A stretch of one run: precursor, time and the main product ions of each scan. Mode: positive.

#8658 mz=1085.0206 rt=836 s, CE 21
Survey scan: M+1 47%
medium [10–30 %] | 235.904,348.167,373.827,426.114,535.042,539.225,556.611,581.410,671.680,852.151
large [> 30 %] | 1085.021

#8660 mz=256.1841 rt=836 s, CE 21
small [≤ 10 %] | 125.107,157.079,194.009
large [> 30 %] | 256.184

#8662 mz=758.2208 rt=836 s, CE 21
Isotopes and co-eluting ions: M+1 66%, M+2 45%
small [≤ 10 %] | 184.073,221.084,225.043,239.095,341.018,503.107
medium [10–30 %] | 149.045,281.051,355.070,359.029,415.037,429.088
large [> 30 %] | 299.062,758.221

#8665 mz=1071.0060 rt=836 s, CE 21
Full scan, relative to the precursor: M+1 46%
medium [10–30 %] | 120.081,129.899,144.091,147.031,189.129
large [> 30 %] | 1071.007

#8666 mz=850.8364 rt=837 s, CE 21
large [> 30 %] | 102.128,170.154,244.182,285.743,299.719,577.518

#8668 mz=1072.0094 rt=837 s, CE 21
medium [10–30 %] | 161.095,225.804,235.982,293.961,372.012,507.594,565.758,995.189
large [> 30 %] | 1072.010

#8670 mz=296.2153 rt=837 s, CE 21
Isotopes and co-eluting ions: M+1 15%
medium [10–30 %] | 125.107
large [> 30 %] | 207.186,296.216

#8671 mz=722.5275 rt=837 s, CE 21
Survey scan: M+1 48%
small [≤ 10 %] | 140.068,334.889,495.266
medium [10–30 %] | 551.328,607.391,663.453
large [> 30 %] | 722.527

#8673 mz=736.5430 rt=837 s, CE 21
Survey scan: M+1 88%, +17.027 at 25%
small [≤ 10 %] | 106.915,155.959,185.100,206.007,418.390,418.430,424.897,495.268,535.714,551.329,652.290
medium [10–30 %] | 607.392,663.453
large [> 30 %] | 736.544

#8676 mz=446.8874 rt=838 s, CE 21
large [> 30 %] | 123.079,138.005,149.023,150.930,174.938,254.818,380.089,431.995

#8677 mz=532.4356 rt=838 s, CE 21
medium [10–30 %] | 71.005,119.103,128.942,308.919,401.376
large [> 30 %] | 112.134,114.112,142.123

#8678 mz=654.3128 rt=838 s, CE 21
medium [10–30 %] | 82.933,84.960,148.136,233.147,259.801,316.826,368.925,460.991
large [> 30 %] | 88.112

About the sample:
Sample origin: Homo sapiens; human cytomegalovirus
Mass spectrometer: Thermo Orbitrap Exploris 240
Run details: time: 72 hours post infection; material: cultured primary fibroblast cells; method: positive mode, reversed phase C18; treatment: HCMV infection with vehicle (water); strain: primary human foreskin fibroblasts (HFF); dna synthesis inhibtor: H20 Time
Data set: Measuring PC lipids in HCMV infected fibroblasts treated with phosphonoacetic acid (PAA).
